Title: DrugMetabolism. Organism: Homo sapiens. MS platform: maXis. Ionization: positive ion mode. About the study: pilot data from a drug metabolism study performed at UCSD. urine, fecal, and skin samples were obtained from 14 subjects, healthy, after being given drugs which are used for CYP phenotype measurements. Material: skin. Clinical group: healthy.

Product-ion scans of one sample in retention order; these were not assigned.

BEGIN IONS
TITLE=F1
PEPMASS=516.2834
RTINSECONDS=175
89.056 26
109.096 35
127.036 24
133.095 54
135.111 54
136.119 15
137.092 22
144.076 17
145.050 19
149.066 14
163.052 35
166.086 47
175.150 29
191.151 41
193.157 116
194.157 16
196.099 14
209.150 15
211.120 25
211.168 385
212.174 72
232.126 20
233.080 26
305.130 22
307.102 38
307.146 28
324.033 14
365.149 14
399.103 16
412.122 17
471.108 14
505.281 30
513.273 37
513.770 53
514.315 19
516.283 999
END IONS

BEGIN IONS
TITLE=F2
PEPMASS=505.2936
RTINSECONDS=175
89.054 218
133.084 191
144.075 139
160.988 54
166.089 129
179.000 56
188.102 118
189.102 113
197.009 72
210.113 98
215.022 66
230.070 598
232.130 111
233.079 109
234.081 72
249.042 52
254.146 97
267.057 171
281.046 57
283.029 93
285.067 307
286.069 85
295.050 999
295.155 119
296.056 280
297.061 52
299.061 66
303.062 54
313.058 665
314.065 132
317.062 65
336.078 51
402.139 56
459.124 106
460.141 85
503.295 70
END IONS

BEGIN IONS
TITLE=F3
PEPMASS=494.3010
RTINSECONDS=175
89.055 199
133.084 727
160.989 114
164.099 124
177.109 212
178.998 75
197.006 124
221.139 134
225.056 70
230.069 560
233.081 105
253.086 92
255.084 65
256.092 70
257.108 97
265.167 85
267.054 445
275.109 65
281.131 85
283.020 90
283.087 155
285.020 131
285.066 365
287.018 73
301.093 999
302.099 246
303.032 783
305.028 206
319.106 350
320.114 78
329.091 65
373.164 78
389.677 68
459.134 280
475.201 133
491.266 92
END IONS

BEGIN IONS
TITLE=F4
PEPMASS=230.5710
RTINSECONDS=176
105.029 999
106.033 123
145.016 56
149.057 217
150.062 91
160.989 99
163.026 238
179.000 289
181.037 104
197.010 461
199.008 37
207.050 198
208.058 21
215.023 350
216.023 25
225.066 85
END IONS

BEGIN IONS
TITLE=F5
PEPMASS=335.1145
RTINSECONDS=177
105.028 40
149.063 31
163.024 26
197.013 30
207.052 44
230.069 999
231.070 40
231.128 20
249.044 32
267.054 58
285.064 52
END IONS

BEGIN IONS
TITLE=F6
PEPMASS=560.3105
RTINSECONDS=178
80.049 32
87.039 41
89.055 144
102.063 95
131.066 25
133.084 234
155.073 28
166.091 33
168.101 44
177.109 170
199.121 43
219.119 27
221.140 105
233.078 77
243.150 53
251.155 32
254.143 30
265.169 78
267.101 34
283.095 25
305.075 25
337.101 97
347.143 30
351.187 25
386.158 27
397.126 35
397.239 27
401.260 25
410.106 26
453.155 27
462.111 27
556.891 27
557.294 72
557.808 50
558.807 25
560.311 999
END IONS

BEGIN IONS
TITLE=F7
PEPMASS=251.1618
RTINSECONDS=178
81.064 31
105.023 30
123.041 18
125.090 24
129.067 24
133.088 32
150.022 25
160.069 26
163.069 25
189.092 30
216.103 25
229.062 26
231.045 18
232.095 27
234.086 17
247.091 25
251.161 999
END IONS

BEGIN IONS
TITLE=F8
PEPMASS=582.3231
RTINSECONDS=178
81.028 15
89.053 49
101.056 19
123.079 19
133.080 76
177.109 28
182.025 15
188.101 30
232.141 37
247.085 16
254.146 31
263.133 20
265.136 14
267.122 18
267.157 40
307.135 20
337.100 40
338.023 15
341.172 20
343.141 17
365.177 16
371.163 16
386.714 15
400.156 15
401.224 19
410.216 14
421.162 25
428.270 14
430.155 15
534.193 14
571.329 44
571.842 24
579.318 59
579.828 64
580.316 43
582.322 999
END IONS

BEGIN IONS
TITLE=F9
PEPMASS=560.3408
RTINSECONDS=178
80.050 364
87.037 168
89.054 612
90.071 97
102.060 171
124.076 253
131.067 97
133.083 999
134.083 165
144.106 119
155.097 182
164.100 196
175.093 134
177.112 632
181.051 97
221.137 330
233.075 359
243.149 256
247.053 139
265.160 117
307.148 148
331.120 108
337.106 851
338.109 102
349.200 128
351.169 279
387.135 111
387.170 125
389.129 122
399.133 111
458.213 100
543.260 137
557.258 139
557.307 114
557.835 105
558.266 179
END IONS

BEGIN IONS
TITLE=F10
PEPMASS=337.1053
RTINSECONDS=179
107.047 17
169.059 7
169.113 5
178.065 61
179.064 9
182.048 8
187.070 6
187.176 6
196.073 28
199.138 6
200.107 7
202.061 7
215.019 13
219.134 6
225.040 15
226.050 6
235.021 5
246.189 5
265.145 6
275.280 6
290.093 6
292.955 6
296.975 6
303.068 5
308.729 6
313.109 7
317.181 5
319.156 6
320.188 5
326.135 6
335.129 20
335.182 91
335.314 6
337.105 999
END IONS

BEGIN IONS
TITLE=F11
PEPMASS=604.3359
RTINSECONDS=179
89.053 25
107.047 24
155.097 26
168.074 14
177.110 44
178.114 22
187.118 13
210.113 17
218.114 18
261.065 19
265.178 15
267.051 15
279.045 20
281.152 18
285.139 14
289.159 17
291.142 19
297.047 14
339.157 15
351.182 18
352.701 15
365.142 16
371.082 14
377.204 19
443.489 16
447.247 14
497.168 14
505.704 15
593.338 34
594.346 20
601.230 16
601.331 47
601.835 32
601.871 31
602.352 18
604.335 999
END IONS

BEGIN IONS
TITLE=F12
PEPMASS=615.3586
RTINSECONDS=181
131.075 442
133.085 371
144.072 769
155.103 451
166.086 380
173.049 336
177.110 310
188.102 857
209.070 345
210.115 486
219.119 336
243.115 274
254.144 752
265.156 354
276.168 424
277.095 301
278.096 460
281.150 283
317.110 327
331.200 354
334.207 310
338.094 292
365.155 345
425.930 301
452.787 292
459.233 292
474.677 283
475.210 327
475.986 504
485.703 310
508.167 283
525.281 336
612.832 424
613.217 469
613.353 999
613.823 274
END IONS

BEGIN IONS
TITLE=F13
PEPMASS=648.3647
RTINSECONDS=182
89.055 89
95.049 22
117.086 27
133.081 148
145.079 39
149.060 27
167.069 20
177.111 65
210.115 50
221.141 63
229.163 24
243.155 40
254.146 26
259.090 40
293.157 20
303.081 24
305.134 24
335.090 33
335.180 39
337.104 999
338.107 182
339.159 33
340.191 27
357.147 22
357.204 23
397.245 28
443.196 50
451.171 22
487.767 21
517.171 29
637.369 30
645.357 27
645.883 79
646.385 44
646.852 21
648.363 498
END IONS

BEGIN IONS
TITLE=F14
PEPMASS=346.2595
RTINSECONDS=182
109.049 68
124.106 60
137.055 94
138.069 68
140.040 64
142.117 145
155.106 171
156.111 122
158.115 102
160.129 152
163.068 132
173.115 100
174.118 77
181.092 66
192.088 62
196.071 64
196.134 100
202.112 64
206.086 64
211.122 85
214.074 64
225.090 100
229.193 62
232.154 282
267.160 83
285.145 62
292.189 85
293.207 128
294.215 87
305.868 105
310.229 60
313.925 83
326.152 75
328.235 66
344.251 102
346.262 999
END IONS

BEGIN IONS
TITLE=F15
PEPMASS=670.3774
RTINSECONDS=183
89.054 140
133.082 87
155.097 91
166.089 51
177.110 92
199.119 44
210.114 41
218.975 34
221.136 52
233.074 35
243.153 75
255.160 46
263.128 36
283.148 41
294.121 44
318.082 39
337.099 41
345.099 44
353.198 46
355.140 35
365.132 66
390.733 41
391.238 37
434.232 37
490.856 41
514.189 49
571.637 45
617.219 63
635.232 37
657.041 39
659.389 103
667.307 45
667.382 51
667.902 77
668.405 69
670.374 999
END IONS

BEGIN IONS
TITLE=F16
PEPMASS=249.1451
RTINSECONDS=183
95.041 27
109.101 43
119.056 46
125.093 36
129.047 122
135.075 23
184.104 32
194.046 34
221.114 39
225.046 41
228.063 24
232.132 39
249.145 999
END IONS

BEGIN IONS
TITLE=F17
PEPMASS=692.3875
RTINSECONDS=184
87.043 87
89.053 138
121.094 106
133.081 535
166.093 114
177.113 358
182.113 109
199.125 252
208.130 127
218.068 101
221.131 132
224.126 106
249.151 93
265.044 111
322.081 87
328.215 151
337.113 140
353.087 93
365.133 132
368.353 138
375.225 90
409.253 119
410.097 95
430.254 98
446.790 111
509.667 95
554.188 90
615.997 106
648.130 90
679.331 98
689.343 111
689.389 90
689.869 172
690.389 95
690.868 106
692.386 999
END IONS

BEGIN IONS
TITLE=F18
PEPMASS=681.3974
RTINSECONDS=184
93.065 65
133.060 47
133.084 95
158.038 51
166.097 109
177.110 85
183.085 44
199.130 58
225.130 45
243.972 47
255.157 58
289.173 45
314.081 60
320.686 47
335.191 135
337.106 571
350.159 45
355.120 48
365.135 999
366.140 238
367.140 55
371.110 132
374.223 50
387.203 45
469.957 50
470.304 65
511.028 52
523.160 71
576.628 47
595.844 54
602.254 60
647.913 45
678.377 55
679.251 122
679.424 45
679.830 45
END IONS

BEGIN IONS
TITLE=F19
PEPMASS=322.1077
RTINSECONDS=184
121.023 25
124.085 35
143.099 42
162.052 26
177.048 35
177.126 47
196.084 42
197.012 36
201.129 29
213.092 36
222.090 35
250.111 34
251.096 27
251.151 34
253.087 38
257.128 43
258.075 38
260.118 27
263.128 29
265.054 42
265.099 42
267.162 36
274.089 26
276.105 114
278.185 39
281.078 34
284.040 26
293.108 110
294.108 36
301.071 27
304.096 200
305.176 38
306.187 35
320.042 32
320.114 61
322.110 999
END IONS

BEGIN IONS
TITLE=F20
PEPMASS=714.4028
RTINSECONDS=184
81.027 103
89.056 221
90.054 84
133.084 155
155.097 176
177.110 229
184.100 87
193.123 110
207.116 89
221.140 103
243.148 139
265.161 126
274.166 100
277.186 89
295.062 124
309.184 87
327.085 92
337.137 87
367.119 124
369.221 92
401.169 97
411.092 95
417.873 110
431.248 103
458.142 89
493.538 97
495.121 129
507.583 87
530.346 95
585.314 95
617.241 108
703.415 89
711.232 87
711.903 113
712.424 392
714.405 999
END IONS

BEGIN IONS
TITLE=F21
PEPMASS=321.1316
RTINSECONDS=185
107.044 49
125.095 51
136.082 25
147.110 43
156.106 25
187.134 23
190.065 32
203.040 32
204.106 35
205.008 27
212.154 29
223.125 46
235.069 35
247.150 42
255.089 26
257.099 36
261.258 46
262.072 33
271.083 56
275.158 27
283.154 36
285.194 29
304.097 49
305.093 26
319.075 38
319.112 158
319.158 65
319.190 46
321.130 999
END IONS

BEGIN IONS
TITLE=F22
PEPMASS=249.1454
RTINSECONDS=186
129.046 33
146.045 38
163.057 36
164.047 40
165.089 24
183.053 43
189.157 22
192.066 28
194.057 38
205.003 38
205.073 28
205.117 22
209.914 24
219.075 25
221.104 40
227.059 32
230.147 87
238.139 52
239.147 176
245.065 29
247.092 64
249.146 999
END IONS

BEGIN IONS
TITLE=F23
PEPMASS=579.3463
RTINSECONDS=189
80.049 118
87.038 60
89.055 626
102.064 190
115.070 72
124.076 285
133.083 999
134.087 81
146.091 331
155.095 376
166.089 234
168.105 231
175.085 69
177.110 999
178.106 91
188.104 100
190.120 122
191.122 54
199.123 318
210.121 150
221.137 437
232.126 87
243.151 66
265.166 112
337.107 195
338.109 83
339.107 61
365.133 113
367.173 60
368.177 58
397.232 58
529.319 60
577.256 66
577.312 84
577.660 71
579.351 175
END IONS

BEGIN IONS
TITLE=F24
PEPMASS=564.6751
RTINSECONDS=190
80.049 111
87.039 115
89.055 309
102.061 143
111.067 188
124.081 134
133.084 999
134.085 127
144.077 251
146.088 445
155.097 519
175.093 178
177.110 334
185.791 153
199.123 255
212.140 111
217.107 115
221.139 220
229.810 121
249.105 137
249.146 325
265.161 159
325.099 143
337.108 569
338.116 162
345.182 102
356.161 105
365.135 156
375.193 115
389.148 115
401.144 105
407.199 105
417.095 194
547.255 153
562.316 137
562.358 99
END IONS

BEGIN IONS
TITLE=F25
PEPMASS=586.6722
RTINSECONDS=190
87.037 219
89.054 805
90.055 260
102.064 255
124.077 703
127.107 219
133.080 999
144.071 703
146.089 189
155.100 291
159.090 184
166.086 433
175.093 235
177.112 653
179.102 178
188.102 749
199.122 443
210.110 367
221.139 296
231.128 178
232.132 235
236.127 184
254.147 535
261.104 255
265.140 178
276.161 316
309.198 173
337.109 362
343.178 214
397.899 173
427.107 178
513.717 214
575.818 178
579.684 224
584.651 398
584.984 393
END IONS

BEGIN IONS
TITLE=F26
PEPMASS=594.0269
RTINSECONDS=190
80.049 132
89.055 776
90.059 81
102.062 407
113.056 170
124.077 196
131.077 108
133.082 999
134.090 98
144.074 168
146.092 187
155.099 493
166.088 254
168.107 82
175.094 117
177.110 839
191.068 86
199.125 316
210.116 105
219.131 124
221.137 592
232.126 151
243.156 98
265.166 127
279.155 84
279.820 113
280.168 88
327.124 108
337.103 232
337.141 122
339.094 93
365.132 201
371.217 98
591.249 94
591.347 93
592.306 86
END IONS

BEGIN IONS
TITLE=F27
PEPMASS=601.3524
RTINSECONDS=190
89.054 418
131.068 196
133.083 999
134.085 105
166.088 136
177.116 272
179.099 94
188.102 112
189.104 94
199.109 105
209.141 91
210.120 160
219.121 199
221.138 144
232.124 131
243.150 154
249.130 115
265.160 178
267.096 102
284.836 99
287.165 131
307.153 115
311.095 105
326.107 89
337.102 157
359.088 126
365.135 225
382.206 89
393.211 165
407.061 89
437.142 94
485.162 89
592.651 89
597.340 118
599.334 306
599.468 94
END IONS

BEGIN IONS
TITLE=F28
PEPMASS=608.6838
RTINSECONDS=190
80.046 155
87.039 155
89.055 999
102.065 172
124.078 479
133.081 510
134.085 119
144.073 420
146.092 451
155.097 415
168.100 110
177.110 861
183.101 131
186.119 98
188.103 160
199.123 451
208.138 153
221.110 95
221.137 543
222.141 136
243.149 303
254.140 157
265.166 210
265.193 134
278.126 95
279.816 191
285.165 114
289.163 141
295.160 95
333.165 105
397.246 136
417.215 100
589.253 117
605.982 124
606.308 162
606.669 110
END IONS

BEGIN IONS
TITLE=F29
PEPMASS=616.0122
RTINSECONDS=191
89.056 536
102.065 163
124.075 288
133.083 695
146.092 114
155.096 172
166.088 460
167.083 107
168.107 144
177.111 358
178.121 81
188.101 536
191.119 118
210.113 274
214.128 86
220.110 81
221.136 98
232.125 98
254.142 125
265.165 93
279.816 81
287.957 137
305.094 86
305.160 102
355.164 86
375.168 93
390.245 84
393.954 102
393.974 88
475.985 86
487.305 102
525.291 100
540.010 204
614.006 244
614.343 279
616.010 999
END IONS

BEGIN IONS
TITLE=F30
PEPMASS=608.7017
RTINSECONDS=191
80.049 96
87.039 99
89.054 508
102.063 194
117.087 86
124.080 192
133.082 999
144.074 144
146.092 153
155.099 275
164.107 86
166.082 68
168.106 133
175.099 105
177.111 884
178.114 59
188.106 85
199.126 117
212.128 85
221.136 475
225.151 64
243.144 71
254.143 75
265.165 161
291.152 83
298.176 82
307.102 58
310.190 58
337.102 55
349.178 68
452.679 55
556.621 55
571.251 92
605.240 102
606.212 55
608.696 57
END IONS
